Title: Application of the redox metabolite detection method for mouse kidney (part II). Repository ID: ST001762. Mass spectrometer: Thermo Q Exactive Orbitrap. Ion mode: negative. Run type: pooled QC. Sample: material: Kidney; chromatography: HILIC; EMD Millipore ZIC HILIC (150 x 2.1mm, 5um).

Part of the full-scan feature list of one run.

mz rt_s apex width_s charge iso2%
113.036 209 5.5e5 10 - -
185.960 209 5.3e5 12 - -
291.956 209 3.0e5 11 - -
109.983 209 2.7e5 6 - -
339.961 209 1.8e5 4 - -
418.942 209 1.7e5 3 - -
257.239 209 1.5e5 4 - -
366.970 209 1.4e5 7 - -
262.153 209 1.3e5 4 - -
618.956 210 4.9e5 10 1 -
260.993 210 5.0e5 7 - -
335.135 210 4.5e5 10 - -
343.968 210 2.7e5 4 - -
161.009 212 6.8e5 7 - -
395.014 213 2.3e5 4 - -
263.106 213 1.3e5 6 - -
417.950 213 6.8e5 6 - -
395.007 213 6.4e5 6 - -
258.011 213 3.9e5 6 - -
456.939 213 3.9e5 10 - -
372.957 213 3.3e5 6 - -
276.988 214 5.5e5 7 - -
261.996 214 2.2e5 4 - -
661.122 214 1.9e5 6 - -
249.149 214 4.8e5 4 - -
277.995 216 6.2e5 7 - -
343.967 216 4.1e5 6 - -
483.897 216 3.6e5 6 - -
258.094 219 9.2e5 3 - -
395.178 219 8.7e5 3 - -
258.090 220 6.3e5 7 - -
394.757 223 7.2e5 3 - -
277.995 225 8.5e5 4 - -
259.965 226 3.3e5 6 - -
394.758 229 9.5e5 7 - -
308.989 229 8.4e5 19 - -
309.984 232 4.0e5 6 - -
394.756 241 9.3e5 10 - -
78.905 245 9.5e5 10 - -
282.252 245 8.3e5 85 - -
